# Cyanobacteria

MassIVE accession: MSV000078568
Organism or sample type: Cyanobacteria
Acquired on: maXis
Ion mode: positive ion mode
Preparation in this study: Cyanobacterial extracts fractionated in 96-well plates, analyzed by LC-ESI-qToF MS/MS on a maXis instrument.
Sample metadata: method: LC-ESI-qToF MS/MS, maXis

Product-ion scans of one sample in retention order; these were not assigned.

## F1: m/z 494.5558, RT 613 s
226.9497 999
492.5474 441
471.8112 350
288.9264 318
460.2812 305
453.8121 286
396.8576 266
395.2059 247
158.9647 240
487.7961 240
363.7790 234

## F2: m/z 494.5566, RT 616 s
226.9497 999
492.5454 636
362.9299 305
288.9187 230
320.1805 226
430.9243 203
318.7966 199
270.3132 187
491.4420 183
381.2909 176
246.8560 172
314.8465 172
408.7810 172
258.2710 168
395.2968 168
283.1731 164
451.1624 164
225.0835 160

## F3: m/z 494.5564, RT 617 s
494.5636 999
492.5464 193
226.9511 189
492.4380 58
158.9668 55
362.9278 53
288.9201 52
329.2612 39
286.0403 38
465.7877 37
430.9030 36
254.8785 34
492.7615 34
242.2863 32
460.2415 32
319.8275 31
456.1429 30
378.8423 30

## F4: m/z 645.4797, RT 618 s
253.0736 999
643.5470 832
226.9528 820
642.5050 717
321.8740 704
442.8711 628
631.6115 615
642.4495 615
612.8766 589
203.0062 564
448.3000 551
628.5861 551
309.8965 538
353.0991 538
570.3822 538
468.0241 525
308.8918 512
415.7922 500

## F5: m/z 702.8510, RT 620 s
430.9146 999
226.9528 380
569.3785 214
498.9078 195
362.9242 145
570.3874 120
158.9650 107
228.9618 91
159.9467 90
699.5659 84
373.2744 77
619.2969 77
662.2987 75
546.7437 74
288.1155 69
362.3044 69
584.7923 69
407.2826 65

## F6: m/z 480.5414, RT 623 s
441.2947 999
146.0065 938
207.0994 923
276.9512 908
242.2860 863
432.7899 863
369.2084 832
135.0604 817
270.3210 817
228.2690 787
265.1811 787
413.2776 756
158.9661 711
477.4020 696
224.9104 681
477.4459 681
343.1335 666
444.8080 666

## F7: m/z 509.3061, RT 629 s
306.8923 999
507.4177 487
503.1539 370
226.9497 352
408.2610 352
507.5730 327
210.1114 314
442.8584 302
474.3010 296
194.9653 284
487.4074 284
506.5701 284
379.3651 278
470.3869 278
507.3316 278
301.9002 271
430.9067 271
456.8271 271

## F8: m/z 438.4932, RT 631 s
218.0208 999
436.3967 999
254.7612 803
186.8970 785
254.8660 785
200.0031 767
380.4133 749
242.2850 678

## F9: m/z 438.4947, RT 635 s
346.7809 999
362.3523 974
371.1574 609
252.8807 597
335.8199 500
140.0486 487
389.1743 487
346.8402 439
215.2581 378
340.3624 341

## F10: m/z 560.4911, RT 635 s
543.2938 999
286.8186 945
236.1788 892
558.5560 892
397.2415 874
226.9536 802
306.9012 749
288.9236 695
292.9522 678
242.9220 624
336.9333 624
557.5733 624

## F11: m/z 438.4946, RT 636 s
322.8728 999
253.8768 710
434.0969 625
173.0842 614
226.9533 602
158.9614 589
302.9753 566
333.7458 553
196.1273 529
408.8270 529
266.7271 517
216.9241 505
372.1725 505
371.8227 493
307.9602 481
322.7977 481
186.8815 469
377.3389 469

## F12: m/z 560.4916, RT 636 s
226.9496 999
242.9604 999
558.4600 981
405.8383 962
287.1572 889
142.9425 796
557.4404 777
367.1017 703
306.8923 647
530.7738 647
558.5624 574

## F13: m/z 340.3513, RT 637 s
338.3430 999
88.0760 517
224.2074 517
254.2765 517
184.1705 482
321.3132 459
338.1307 459
130.1221 436
205.2026 425
298.3163 402

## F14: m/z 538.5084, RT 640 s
264.2680 999
520.5095 795
208.2052 390
521.5104 385
282.2806 350
502.4942 311
536.5784 191
522.5197 190
252.2654 175
265.2714 147
536.6190 134
520.5781 131
522.5554 127
438.5293 112
283.2831 109
196.1993 105
196.2188 94
423.9791 86

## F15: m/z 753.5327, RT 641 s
226.9505 999
441.2956 424
709.3786 388
710.3757 365
749.4950 333
331.2263 306
750.5343 283
751.5235 274
480.4915 255
718.4213 251
280.8974 242
271.0838 233
423.2609 228
711.3859 228
355.1153 224
468.2626 224
548.8441 224
218.9216 214

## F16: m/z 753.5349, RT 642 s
226.9504 999
751.5175 554
711.3803 521
430.9093 510
709.3809 472
158.9588 451
447.8971 385
200.9590 320
353.7851 320
70.9557 299
498.3415 299
393.1434 293
486.7946 288
714.7822 288
441.2998 282
294.9391 277
703.7778 277
712.3749 277

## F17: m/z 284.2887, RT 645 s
97.0659 999
123.9527 981
220.0179 925
236.9563 907
235.2315 888
242.9747 869
266.2877 796
158.9659 759
122.0565 740
261.9044 740
174.0116 703
282.2760 703
171.1042 648
267.2820 648
244.8863 592

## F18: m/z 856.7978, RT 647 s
441.2982 999
438.5032 632
442.3015 310
439.5065 237
226.9500 112
329.2439 81
320.8614 78
440.9774 73
174.9426 64
651.8631 58
421.8420 57
569.4998 57
315.1565 55
838.6660 54
227.9685 52
494.5647 52
518.8079 52
486.2936 50

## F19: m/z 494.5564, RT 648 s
226.9500 999
492.5519 470
469.7923 143
271.3162 139
471.7858 134
430.9185 112
270.3120 110
433.3493 95
465.7866 95
453.7894 93
395.2294 92
158.9641 90
294.9422 90
440.4384 88
379.9326 85
492.3562 83
399.7850 78
77.0428 76

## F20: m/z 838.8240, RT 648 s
226.9496 999
702.8646 396
634.8770 308
566.8911 209
567.8879 158
703.9142 142
430.9171 140
158.9645 135
548.5357 122
309.1339 117
294.9442 113
835.5411 112
364.9148 97
243.9409 94
629.7958 90
835.7173 90
363.9325 86
770.8798 85

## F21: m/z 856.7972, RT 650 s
441.2968 999
438.5047 560
442.2974 331
439.5059 196
226.9489 138
440.5069 91
583.8848 85
351.8969 66
702.8591 64
853.5515 63
258.1531 58
430.9072 57
315.1687 53
389.8706 50
420.8862 50
423.9502 50
243.9400 49
406.8965 49

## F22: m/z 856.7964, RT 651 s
441.2982 999
438.5025 765
442.3000 471
439.5087 129
242.9306 90
315.1568 82
583.8746 79
430.9073 76
226.9565 72
443.3052 67
463.0842 54
854.6691 54
608.8077 53
854.5259 50
153.1168 49
603.3344 49
158.9618 48
483.3332 48

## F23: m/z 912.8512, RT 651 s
494.5667 999
495.5695 349
496.5778 128
362.9191 125
226.9505 124
498.9052 115
909.6086 106
492.5555 98
217.0592 81
441.3054 81
857.7407 80
910.6456 77
158.9694 72
357.2087 72
702.9249 72
572.8272 71
898.6428 71
226.9759 69

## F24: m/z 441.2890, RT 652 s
438.5044 999
439.5068 614
315.1589 47

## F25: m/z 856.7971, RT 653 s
441.2986 999
438.5038 542
442.3032 283
226.9510 246
439.5083 166
718.8546 108
853.5503 105
315.1556 104
245.9539 75
375.2036 75
787.8554 75
720.6754 73
777.9086 73
263.9614 70
494.5506 70
442.0084 69
498.9067 69
243.9602 67

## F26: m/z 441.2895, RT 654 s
438.5048 999
439.5092 643

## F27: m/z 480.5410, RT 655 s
441.2997 999
442.3020 268
442.3564 60
243.2961 43
256.3007 41
440.0191 40
457.3078 40

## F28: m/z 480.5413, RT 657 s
441.3015 999
442.3033 328
226.9472 146
478.7717 90
198.0613 85
320.9166 85
177.1115 83
256.2992 83
478.5383 83
416.2216 82
443.8810 82
301.1701 76
118.0707 75
457.8356 75
345.1877 71
302.2107 69
243.2886 68
243.9391 68

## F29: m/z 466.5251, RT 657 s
242.2881 999
464.5163 866
226.9530 466
463.3931 466
228.9535 400
400.8066 400
258.9000 391
425.1661 350
464.2962 350
463.4644 333
381.7952 325
146.9830 308
444.7662 300
463.5002 300

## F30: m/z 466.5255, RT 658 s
464.5203 999
450.4466 830
265.9707 647
186.9825 605
225.2520 605
422.9607 605
310.3474 591
242.2943 577
464.2373 577
275.1504 549
429.9688 535
463.3071 535
352.8174 507
463.0373 507
427.2885 464

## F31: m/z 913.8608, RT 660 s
494.5685 999
495.5701 369
496.5755 166
441.3080 135
362.9221 117
226.9558 83
493.5469 82
693.3008 78
712.1207 76
547.4662 65
339.1565 63
494.3918 63
218.9251 62
523.5901 62
841.5191 60
866.4888 60
498.8943 58
606.5013 58

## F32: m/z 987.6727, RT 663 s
441.2975 999
158.9637 417
226.9506 403
442.3022 302
569.3856 222
438.5036 159
430.9247 151
984.7149 147
362.9249 145
571.3956 143
651.8807 133
494.5648 121
985.6650 119
376.8826 105
237.1443 103
651.4387 103
984.8267 103
393.1874 101

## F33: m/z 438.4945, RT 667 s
242.2800 999
302.1718 692
330.1917 582
256.2639 538
394.9970 538
327.2198 527
202.9647 505
214.2732 505
215.2546 483
397.3781 483
185.9012 450
303.9042 450
310.3467 450
315.1494 428
341.8777 428
435.4010 417
186.2208 395
213.1297 395

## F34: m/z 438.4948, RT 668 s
214.2488 999
158.9669 873
242.2793 841
321.1588 589
315.1626 557
406.7174 526
322.8612 515
336.3000 505
299.3110 494
400.8860 452
436.4561 442
282.3246 431
222.7527 421
372.1648 410
409.2542 410
317.2047 389
369.1682 389
435.3424 389

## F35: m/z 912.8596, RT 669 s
494.5650 999
495.5757 925
226.9509 381
362.9275 154
496.5779 121
639.2847 108
238.9104 98
632.4788 98
906.7339 98
586.9713 94
158.9603 92
909.4216 92
641.1682 89
776.8184 89
333.0920 85
380.6873 85
430.9112 85
437.1050 85

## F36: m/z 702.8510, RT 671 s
226.9514 999
430.9153 914
362.9232 546
158.9612 260
566.8952 257
498.9041 201
699.5395 174
669.9706 166
498.9493 158
567.8758 139
702.8494 98
294.9394 96
273.2010 91
276.1203 91
279.1615 91
634.4490 89
664.4445 89
199.0613 85

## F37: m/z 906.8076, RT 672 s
226.9493 999
494.5587 497
430.9120 396
634.8741 387
770.8533 376
362.9261 327
158.9626 281
498.9067 197
839.4787 172
294.9403 161
702.8590 135
250.8434 133
810.5457 126
242.9407 115
903.5546 110
472.9060 108
498.4293 108
165.1200 106

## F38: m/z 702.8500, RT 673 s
226.9502 999
158.9641 629
430.9130 593
498.9000 190
294.9390 176
362.9254 159
700.4850 106
227.9535 105
601.1407 103
363.9359 101
218.1935 99
634.8579 86
595.4620 84
660.8404 84
566.8892 82
129.9826 81
388.8474 81
159.0357 79

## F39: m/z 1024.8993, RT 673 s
494.5630 999
495.5655 460
226.9506 211
496.5647 71
158.9648 65
489.3114 62
634.4318 56
438.5044 52
493.3305 52
682.7440 52
377.2509 51
716.8123 50
363.9290 47
409.1458 47
722.8038 47
686.7439 46
980.7576 46
1019.6763 46

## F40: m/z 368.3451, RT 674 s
282.3135 999
326.3398 505
327.3449 270
283.3153 176
308.3263 171
324.3265 144
328.3505 138
252.8759 123
366.3715 109
312.3381 99
309.3303 91
151.1493 89
300.3048 81
327.3785 76
184.9643 73
170.1966 70
166.1674 68
298.0017 66

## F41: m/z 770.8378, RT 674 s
226.9489 999
498.8972 371
362.9250 250
158.9623 238
567.8931 175
430.9143 146
702.8584 131
566.8929 123
701.4116 123
634.8681 104
107.9644 92
207.1390 91
294.9376 79
329.2546 79
658.5462 79
728.4024 79
180.2121 76
206.0919 76

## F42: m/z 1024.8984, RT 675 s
494.5632 999
495.5649 744
226.9493 339
753.5462 175
430.9127 136
496.5645 121
490.4048 106
634.9594 104
881.2807 104
1021.6621 99
135.0509 97
634.8842 97
612.9750 93
483.7718 91
446.9944 89
368.3476 88
882.6639 88
959.6254 88

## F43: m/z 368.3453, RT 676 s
282.3148 999
326.3414 747
308.3296 166
283.3195 161
327.3445 112
312.3256 87
309.3367 55
324.3263 51
298.3044 48
144.0998 44

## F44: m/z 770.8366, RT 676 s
226.9509 999
430.9148 516
634.8743 364
566.8890 347
498.8995 212
362.9251 191
158.9642 183
441.3041 169
218.9335 125
228.1973 123
432.9275 119
767.2982 109
434.9301 107
442.8902 101
767.5773 97
385.2317 92
340.2832 84
301.1759 82

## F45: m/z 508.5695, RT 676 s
506.5589 999
441.2946 695
441.3070 546
226.9482 523
208.1179 390
463.2585 351
158.9642 335
442.3082 328
387.3362 320
464.5232 320
506.4119 320
376.2411 312
505.5478 312
356.3806 304
184.8893 297
469.7930 289
259.0816 281
268.3023 281

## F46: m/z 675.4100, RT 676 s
404.9104 999
200.9562 977
591.4646 685
495.5952 640
226.9505 617
438.5322 617
184.8849 595
671.5276 561
340.2893 550
634.1198 550
255.1242 539
419.1750 539
119.0803 505
339.1924 505
306.8918 494
158.9610 483
270.9758 471
302.1819 471

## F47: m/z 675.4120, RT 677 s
675.4220 999
158.9613 111
663.4583 111
673.5637 105
226.9506 101
540.8839 88
362.9262 80
346.2558 77
671.5455 75
404.9122 72
430.9041 72
625.5145 70
200.9570 69
235.1650 69
570.3262 65
672.9540 63
607.4092 58
437.3533 56

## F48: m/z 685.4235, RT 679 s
685.4296 999
226.9481 40
158.9582 26
362.9256 21
430.9113 21
681.5503 17
683.4994 17
621.3890 17
482.7535 15
289.1876 14
557.4093 14
598.3936 14
397.8734 13
227.9483 13
665.4630 13
473.3061 12
257.1505 12
682.7719 12

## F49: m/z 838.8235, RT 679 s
226.9491 999
702.8509 652
362.9249 479
566.8804 329
583.2426 230
294.9407 228
567.8929 228
158.9619 223
228.9531 199
770.8383 194
430.9086 191
494.5566 189
90.9826 184
160.0808 132
565.9282 132
618.5079 132
768.7296 129
617.4931 124

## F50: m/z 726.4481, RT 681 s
685.4304 999
686.4333 485
687.4349 133

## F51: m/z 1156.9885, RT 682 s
494.6888 999
495.6940 597
227.0086 320
496.7005 196
499.0311 163
497.6985 157
437.2669 104
326.9647 102
187.1157 98
856.0613 98
972.5971 98
447.0279 96
159.0070 94
515.0141 94
753.5408 90
174.9865 88
479.7350 84
492.6876 84

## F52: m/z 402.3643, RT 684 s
150.1263 999
400.4131 660
354.2611 530
202.1266 513
132.1129 452
146.1523 443
337.9381 443
122.0924 408
118.9977 400
399.3487 400
133.1241 374
205.1433 374
227.0099 348
269.9481 339
399.4147 339
400.4694 322
335.0206 304

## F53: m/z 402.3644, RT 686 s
150.1658 999
132.1586 164
265.1202 131
189.0742 129
244.1446 123
332.9529 123
269.2106 120
268.9820 115
133.1501 112
253.0071 110
263.2175 107
399.4012 107
190.9981 101
227.0711 101
112.8580 99
303.2897 99
117.1169 96
105.1189 88

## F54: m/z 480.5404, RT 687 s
441.5157 999
442.5142 475
373.1064 321
478.7625 268
478.5773 233
478.8186 224
309.8139 216
478.9088 207
108.0187 198
244.0670 185
439.4975 180
446.5078 180
477.7099 180
448.9596 176
187.1813 163

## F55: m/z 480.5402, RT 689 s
441.4083 999
442.4148 640
227.0083 386
243.9949 349
252.3013 275
347.0414 254
416.4724 248
277.0098 238
346.3149 232
136.1463 211
478.4823 201
432.9881 195
239.0052 190
361.1739 190
438.9692 185
461.3604 185
437.0701 169
478.6550 164

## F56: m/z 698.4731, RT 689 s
227.0066 999
431.0204 575
159.0008 254
567.0317 242
499.0179 193
635.0303 118
678.6047 109
363.0182 102
696.7263 100
696.8188 100
308.9722 91
698.4687 88
364.0092 86
141.1314 81
496.6967 81
528.9922 81
573.5762 79
695.6422 79

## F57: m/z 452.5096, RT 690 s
452.5163 999
128.8372 66
450.4666 62
449.3582 60
436.4655 53
450.2363 51
178.9811 48
179.0730 47
295.9472 44
450.4982 44
242.9466 43
190.9785 42
245.9402 42
242.2862 41
318.9987 41
321.8632 41
113.1310 40
182.9640 40

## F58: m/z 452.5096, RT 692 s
228.2727 999
243.9509 760
292.8785 732
450.7286 689
226.9904 647
189.0453 633
256.2989 633
263.0212 619
184.8895 605
425.2018 563
385.2242 521
449.3690 507
227.9721 492
450.5004 492
226.9491 408

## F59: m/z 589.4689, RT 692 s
587.4087 999
587.5340 914
570.5133 564
586.5389 506
192.1172 473
587.4650 460
261.1793 435
337.8743 435
292.2047 415
321.2045 337
262.1923 311
523.2706 311
405.1326 305
263.1988 298
295.1959 298
388.9168 298
277.1806 292
585.5628 292

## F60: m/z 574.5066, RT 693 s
571.4678 999
572.5671 621
371.1694 558
450.8732 513
508.3586 513
226.9523 504
480.9513 486
554.5072 477
571.0565 477
238.9504 459
440.1646 459
572.4924 450
439.1422 441
442.3053 432
474.4695 423
306.9033 414
567.5422 414
380.7727 396
